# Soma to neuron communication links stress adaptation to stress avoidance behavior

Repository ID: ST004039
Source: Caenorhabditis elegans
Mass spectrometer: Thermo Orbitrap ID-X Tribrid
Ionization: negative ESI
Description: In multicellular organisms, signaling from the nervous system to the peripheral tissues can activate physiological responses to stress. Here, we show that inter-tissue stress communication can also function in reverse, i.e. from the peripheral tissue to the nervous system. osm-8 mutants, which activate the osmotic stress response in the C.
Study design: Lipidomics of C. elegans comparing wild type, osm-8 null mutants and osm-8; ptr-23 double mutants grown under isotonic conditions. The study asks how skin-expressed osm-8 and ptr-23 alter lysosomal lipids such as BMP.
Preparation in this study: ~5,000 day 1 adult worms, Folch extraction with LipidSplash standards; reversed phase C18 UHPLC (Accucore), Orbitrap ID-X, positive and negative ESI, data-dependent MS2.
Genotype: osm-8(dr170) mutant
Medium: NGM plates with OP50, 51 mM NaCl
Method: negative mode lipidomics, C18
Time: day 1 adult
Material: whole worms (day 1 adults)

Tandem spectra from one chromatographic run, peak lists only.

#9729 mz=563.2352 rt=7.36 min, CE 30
m/z	norm. int.
503.215	1.00
504.212	0.12
59.891	0.10
176.821	0.09

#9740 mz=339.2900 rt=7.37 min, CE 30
m/z	norm. int.
339.287	1.00
202.105	0.11
111.971	0.10

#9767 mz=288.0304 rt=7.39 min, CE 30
m/z	norm. int.
59.014	1.00
227.973	0.15
203.974	0.11
185.963	0.05

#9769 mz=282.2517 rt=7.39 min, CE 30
m/z	norm. int.
282.252	1.00
83.050	0.08
110.855	0.07
137.959	0.07
59.904	0.06

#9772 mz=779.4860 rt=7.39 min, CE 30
m/z	norm. int.
301.220	1.00
779.485	0.84
267.233	0.58
87.731	0.54
117.732	0.44
328.594	0.42
140.649	0.42
116.649	0.42
83.695	0.38

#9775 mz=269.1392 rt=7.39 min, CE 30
m/z	norm. int.
87.009	1.00

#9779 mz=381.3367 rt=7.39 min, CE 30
m/z	norm. int.
381.341	1.00
217.004	0.21
193.821	0.16
75.106	0.15

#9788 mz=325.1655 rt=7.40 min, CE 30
m/z	norm. int.
54.955	1.00

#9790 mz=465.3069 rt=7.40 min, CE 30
m/z	norm. int.
59.014	1.00
405.289	0.45
61.989	0.34

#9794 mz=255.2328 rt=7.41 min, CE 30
m/z	norm. int.
255.232	1.00
87.009	0.01

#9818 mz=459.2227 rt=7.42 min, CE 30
m/z	norm. int.
59.014	1.00
108.857	0.27
391.007	0.27
58.982	0.25

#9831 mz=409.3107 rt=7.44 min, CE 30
m/z	norm. int.
409.311	1.00
161.349	0.02
124.789	0.02
172.624	0.02
65.258	0.02

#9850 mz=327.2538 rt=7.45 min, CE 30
m/z	norm. int.
327.257	1.00
59.014	0.60
113.061	0.27
112.996	0.27
69.983	0.24
260.124	0.21
61.892	0.20

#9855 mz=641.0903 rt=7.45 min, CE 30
m/z	norm. int.
94.997	1.00
543.047	0.88
480.015	0.50
144.261	0.45

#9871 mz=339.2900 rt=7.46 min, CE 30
m/z	norm. int.
339.288	1.00
59.014	0.16
118.886	0.13
214.823	0.12
61.988	0.09

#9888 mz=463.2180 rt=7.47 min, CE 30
m/z	norm. int.
283.266	1.00
59.014	1.00
61.989	0.63
85.065	0.55
217.003	0.51
204.171	0.45
108.997	0.44
358.970	0.43
123.038	0.41

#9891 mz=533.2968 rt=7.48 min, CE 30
m/z	norm. int.
395.291	1.00
138.899	0.84
204.167	0.84

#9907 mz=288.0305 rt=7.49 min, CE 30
m/z	norm. int.
59.014	1.00
227.973	0.18
203.973	0.14
185.964	0.05
228.981	0.04
62.084	0.03
163.917	0.03
193.784	0.03

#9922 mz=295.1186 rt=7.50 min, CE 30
m/z	norm. int.
182.925	1.00
76.029	0.93

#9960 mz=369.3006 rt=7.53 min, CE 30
m/z	norm. int.
59.014	1.00
369.306	0.95
241.135	0.91
326.709	0.75
301.679	0.70
348.143	0.68
249.226	0.68
147.089	0.65

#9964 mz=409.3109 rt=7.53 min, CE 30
m/z	norm. int.
409.311	1.00
61.988	0.01

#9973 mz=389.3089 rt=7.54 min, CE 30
m/z	norm. int.
59.014	1.00
87.009	0.14
132.339	0.09
136.625	0.09
90.720	0.08
67.189	0.07
64.092	0.07

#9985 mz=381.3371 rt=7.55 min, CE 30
m/z	norm. int.
217.004	1.00
132.905	0.45
85.012	0.42
348.706	0.42
72.919	0.38

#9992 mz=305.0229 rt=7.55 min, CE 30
m/z	norm. int.
59.014	1.00
141.017	0.79
246.750	0.17
63.897	0.14
79.038	0.14

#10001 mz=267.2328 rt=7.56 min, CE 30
m/z	norm. int.
267.233	1.00
57.521	0.05

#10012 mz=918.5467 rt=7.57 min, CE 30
m/z	norm. int.
141.017	1.00
440.749	0.08
726.197	0.07
187.907	0.06

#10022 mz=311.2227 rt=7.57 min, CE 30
m/z	norm. int.
311.221	1.00
223.207	0.64
59.014	0.51
207.867	0.45
51.960	0.42
83.868	0.41
81.921	0.40
135.862	0.40
119.958	0.39

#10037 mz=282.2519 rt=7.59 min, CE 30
m/z	norm. int.
282.252	1.00
87.009	0.08
96.558	0.07
98.511	0.06
176.381	0.06
175.543	0.06
54.606	0.06
58.213	0.06

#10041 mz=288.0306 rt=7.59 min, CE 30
m/z	norm. int.
59.014	1.00
227.973	0.18
203.974	0.11
185.963	0.06
228.980	0.06
132.007	0.03
61.888	0.03
83.040	0.02
176.930	0.02
105.996	0.02

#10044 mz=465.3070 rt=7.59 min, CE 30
m/z	norm. int.
59.014	1.00
228.782	0.25
442.058	0.25
451.823	0.23
452.228	0.22
217.149	0.22
203.009	0.21

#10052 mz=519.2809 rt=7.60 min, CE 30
m/z	norm. int.
59.014	1.00
113.061	0.83
356.739	0.52
61.988	0.49
99.047	0.46
257.319	0.45
97.877	0.44
78.937	0.41

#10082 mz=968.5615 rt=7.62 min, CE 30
m/z	norm. int.
141.017	1.00
543.556	0.04

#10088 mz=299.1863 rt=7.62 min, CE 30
m/z	norm. int.
217.003	1.00
59.014	0.76
299.189	0.62
96.912	0.29
281.213	0.28
53.050	0.27
71.055	0.26
115.125	0.24

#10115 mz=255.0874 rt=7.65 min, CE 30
m/z	norm. int.
52.988	1.00

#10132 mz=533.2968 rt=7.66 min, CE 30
m/z	norm. int.
59.014	1.00
61.988	0.65
228.132	0.59
145.050	0.57
265.721	0.55

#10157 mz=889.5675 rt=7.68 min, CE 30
m/z	norm. int.
303.230	1.00
304.237	0.72
302.222	0.66
301.219	0.57
305.240	0.39
815.540	0.32
363.340	0.15

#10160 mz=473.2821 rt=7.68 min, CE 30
m/z	norm. int.
473.281	1.00
59.014	0.36
87.009	0.09
430.160	0.08

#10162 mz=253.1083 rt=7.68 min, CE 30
m/z	norm. int.
209.154	1.00
171.103	0.30
50.373	0.20
111.690	0.20
96.476	0.19

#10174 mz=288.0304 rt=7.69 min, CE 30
m/z	norm. int.
59.014	1.00
227.973	0.12
203.974	0.12
185.964	0.04

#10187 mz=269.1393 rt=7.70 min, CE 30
m/z	norm. int.
269.250	1.00
269.213	0.87
269.177	0.22
269.106	0.09

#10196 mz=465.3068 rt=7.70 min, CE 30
m/z	norm. int.
59.014	1.00
405.285	0.25
160.191	0.25
116.929	0.23

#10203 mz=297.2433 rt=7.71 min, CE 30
m/z	norm. int.
297.243	1.00
228.919	0.05

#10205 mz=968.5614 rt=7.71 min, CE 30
m/z	norm. int.
141.017	1.00
576.544	0.05
303.234	0.05
190.176	0.04

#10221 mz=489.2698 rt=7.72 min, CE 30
m/z	norm. int.
59.014	1.00
489.276	0.58
145.050	0.45
469.152	0.40
435.111	0.39
152.177	0.37

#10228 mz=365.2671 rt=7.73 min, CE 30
m/z	norm. int.
283.264	1.00
129.670	0.17
75.849	0.17
126.719	0.17

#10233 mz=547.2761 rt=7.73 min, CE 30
m/z	norm. int.
127.090	1.00
292.261	0.92
111.082	0.86
79.513	0.84
66.827	0.83

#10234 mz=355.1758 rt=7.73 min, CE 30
m/z	norm. int.
355.173	1.00
59.014	0.93
191.864	0.93
50.926	0.85
230.913	0.79

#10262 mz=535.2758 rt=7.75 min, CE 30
m/z	norm. int.
59.014	1.00
61.988	0.66
416.732	0.61
158.975	0.57

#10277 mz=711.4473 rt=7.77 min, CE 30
m/z	norm. int.
100.933	1.00
158.977	0.84
501.618	0.83
84.786	0.80
124.946	0.79
88.553	0.79
106.376	0.72

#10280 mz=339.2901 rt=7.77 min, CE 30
m/z	norm. int.
339.289	1.00
59.014	0.16

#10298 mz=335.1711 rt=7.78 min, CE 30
m/z	norm. int.
59.014	1.00
296.728	0.58
223.023	0.52
184.774	0.48

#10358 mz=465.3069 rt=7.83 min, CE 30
m/z	norm. int.
59.014	1.00
61.988	0.68
316.271	0.44
65.066	0.43
108.068	0.43
112.986	0.39

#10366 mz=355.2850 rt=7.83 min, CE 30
m/z	norm. int.
59.014	1.00
355.290	0.72
296.234	0.59
183.894	0.47

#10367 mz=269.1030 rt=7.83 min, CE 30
m/z	norm. int.
72.993	1.00

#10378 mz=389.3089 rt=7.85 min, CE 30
m/z	norm. int.
59.014	1.00
87.009	0.15
57.034	0.07
59.491	0.06
64.173	0.06
72.817	0.06
61.684	0.06

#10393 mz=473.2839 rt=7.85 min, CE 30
m/z	norm. int.
473.283	1.00
59.014	0.39
355.101	0.09
113.579	0.08
76.194	0.08
95.451	0.08
306.538	0.08
85.388	0.07
80.209	0.07
61.773	0.07

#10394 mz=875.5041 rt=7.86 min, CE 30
m/z	norm. int.
301.218	1.00
793.505	0.74
281.248	0.60
794.495	0.19
257.226	0.17
208.937	0.14

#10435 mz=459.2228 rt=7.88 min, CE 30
m/z	norm. int.
59.014	1.00
97.066	0.34
57.035	0.32
324.093	0.27
156.159	0.26

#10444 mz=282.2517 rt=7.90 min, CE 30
m/z	norm. int.
282.252	1.00
201.025	0.11
233.808	0.07
215.229	0.06

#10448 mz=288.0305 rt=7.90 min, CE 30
m/z	norm. int.
59.014	1.00
227.973	0.14
203.974	0.09
185.963	0.05
228.978	0.04
71.037	0.03
253.981	0.03
153.049	0.03
87.009	0.03
140.845	0.02

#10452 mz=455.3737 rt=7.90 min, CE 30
m/z	norm. int.
75.009	1.00
59.014	0.85
61.989	0.54
379.357	0.48
173.926	0.36
123.134	0.34
100.948	0.32

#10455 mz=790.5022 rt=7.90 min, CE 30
m/z	norm. int.
301.219	1.00
280.237	0.98
279.234	0.87
281.246	0.52
753.269	0.27
260.774	0.23

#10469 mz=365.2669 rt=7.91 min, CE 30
m/z	norm. int.
283.264	1.00
59.014	0.26
130.951	0.21
52.998	0.20
165.157	0.20
300.838	0.19

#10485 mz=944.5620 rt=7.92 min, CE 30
m/z	norm. int.
141.017	1.00
279.233	0.05
368.668	0.03
629.518	0.03
209.775	0.03

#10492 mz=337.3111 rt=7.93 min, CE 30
m/z	norm. int.
337.313	1.00
255.235	0.71
255.201	0.28
59.014	0.27

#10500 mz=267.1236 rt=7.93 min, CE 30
m/z	norm. int.
67.516	1.00
88.709	0.93
83.424	0.93
62.133	0.89
107.627	0.80
86.010	0.80

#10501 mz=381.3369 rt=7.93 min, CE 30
m/z	norm. int.
217.004	1.00
182.864	0.81
214.748	0.69
83.040	0.62

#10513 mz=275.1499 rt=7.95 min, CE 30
m/z	norm. int.
275.152	1.00
59.014	0.80
143.073	0.30
73.030	0.28
87.009	0.25
221.865	0.24

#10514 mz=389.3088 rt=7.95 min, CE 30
m/z	norm. int.
59.014	1.00
87.009	0.16
259.122	0.09
113.060	0.08

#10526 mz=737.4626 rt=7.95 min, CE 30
m/z	norm. int.
536.023	1.00
102.098	1.00
296.310	0.96
249.837	0.93

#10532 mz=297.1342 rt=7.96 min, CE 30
m/z	norm. int.
215.094	1.00

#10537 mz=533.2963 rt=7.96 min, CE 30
m/z	norm. int.
97.066	1.00
97.384	0.85
110.646	0.78
529.945	0.74
219.563	0.73
85.621	0.72
86.448	0.71
250.444	0.68
57.035	0.65

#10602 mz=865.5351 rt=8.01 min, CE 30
m/z	norm. int.
302.221	1.00
301.218	0.73
279.233	0.63
280.236	0.62
303.225	0.43
791.536	0.28
281.239	0.25
257.226	0.15
304.228	0.13
160.830	0.12

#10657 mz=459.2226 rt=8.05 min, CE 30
m/z	norm. int.
59.014	1.00
459.229	0.59
57.034	0.23
69.828	0.22
77.230	0.21

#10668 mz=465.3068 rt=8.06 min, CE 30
m/z	norm. int.
59.014	1.00
405.286	0.37
328.048	0.33
420.144	0.30
77.893	0.27

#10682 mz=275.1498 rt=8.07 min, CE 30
m/z	norm. int.
59.014	1.00
275.153	0.96
143.072	0.63
73.029	0.33
147.153	0.32
159.065	0.32

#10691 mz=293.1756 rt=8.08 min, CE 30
m/z	norm. int.
293.178	1.00
193.160	0.89
249.185	0.83
81.114	0.56
98.886	0.55
65.035	0.55

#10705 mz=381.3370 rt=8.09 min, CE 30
m/z	norm. int.
381.340	1.00
93.193	0.13
122.890	0.13
367.212	0.12

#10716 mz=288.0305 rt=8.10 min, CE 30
m/z	norm. int.
59.014	1.00
227.973	0.12
203.974	0.11
228.980	0.05
185.963	0.04
125.159	0.02
112.098	0.02

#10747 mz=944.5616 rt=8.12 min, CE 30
m/z	norm. int.
141.017	1.00
280.530	0.06
118.742	0.06
399.955	0.06
329.884	0.05

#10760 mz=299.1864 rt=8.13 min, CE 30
m/z	norm. int.
217.004	1.00
59.014	0.96
299.189	0.75
87.009	0.61
114.049	0.30

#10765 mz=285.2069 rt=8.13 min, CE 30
m/z	norm. int.
285.205	1.00
59.014	0.57
121.029	0.26
87.009	0.25

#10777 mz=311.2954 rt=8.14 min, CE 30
m/z	norm. int.
311.296	1.00
311.221	0.02
311.369	0.01

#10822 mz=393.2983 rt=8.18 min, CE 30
m/z	norm. int.
311.295	1.00
393.298	0.22
83.036	0.09
73.078	0.08

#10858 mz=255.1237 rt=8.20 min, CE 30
m/z	norm. int.
255.233	1.00
255.197	0.09
255.260	0.02
255.162	0.01
255.123	0.01
255.088	0.01

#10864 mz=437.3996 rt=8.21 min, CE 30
m/z	norm. int.
437.400	1.00
61.988	0.04
69.984	0.02
145.921	0.02

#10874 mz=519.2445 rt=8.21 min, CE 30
m/z	norm. int.
59.014	1.00
437.403	0.82
381.828	0.49
83.038	0.43
240.914	0.40
388.219	0.37

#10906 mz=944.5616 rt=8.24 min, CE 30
m/z	norm. int.
141.017	1.00
459.418	0.13
547.580	0.11
139.857	0.10

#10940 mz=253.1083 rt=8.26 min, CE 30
m/z	norm. int.
209.154	1.00
171.103	0.25

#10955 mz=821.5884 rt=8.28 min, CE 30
m/z	norm. int.
99.009	1.00
301.219	0.02

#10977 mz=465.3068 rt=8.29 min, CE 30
m/z	norm. int.
59.014	1.00
281.728	0.35
121.029	0.34
236.017	0.31

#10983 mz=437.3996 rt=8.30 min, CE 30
m/z	norm. int.
437.400	1.00
61.988	0.04
53.711	0.03
62.305	0.03
122.394	0.03
127.310	0.03
386.927	0.02
58.846	0.02
60.583	0.02

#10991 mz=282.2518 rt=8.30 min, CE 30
m/z	norm. int.
282.253	1.00
201.026	0.07
58.781	0.06
52.551	0.06

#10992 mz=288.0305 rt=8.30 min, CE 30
m/z	norm. int.
59.014	1.00
227.972	0.15
203.973	0.12
185.963	0.07
228.982	0.03
95.900	0.03
165.149	0.02

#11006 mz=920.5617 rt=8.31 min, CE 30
m/z	norm. int.
141.017	1.00
342.641	0.09
213.628	0.08
130.483	0.08
200.202	0.07
826.373	0.07

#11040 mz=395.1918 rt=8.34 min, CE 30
m/z	norm. int.
275.509	1.00

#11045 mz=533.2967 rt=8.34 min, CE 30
m/z	norm. int.
59.014	1.00
367.698	0.81
61.988	0.71
280.315	0.71
413.471	0.71
63.967	0.70
96.047	0.70
448.358	0.66
250.798	0.65
134.124	0.57

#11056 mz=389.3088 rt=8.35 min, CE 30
m/z	norm. int.
59.014	1.00
87.009	0.10
100.360	0.07
117.109	0.06
56.355	0.06
97.702	0.06

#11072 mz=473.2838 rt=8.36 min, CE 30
m/z	norm. int.
473.283	1.00
59.014	0.41
74.772	0.14
125.476	0.10
122.296	0.10
55.914	0.09
86.394	0.09

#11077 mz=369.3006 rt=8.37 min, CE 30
m/z	norm. int.
369.297	1.00
59.014	0.44
64.698	0.32
125.652	0.30
104.996	0.28
159.600	0.28
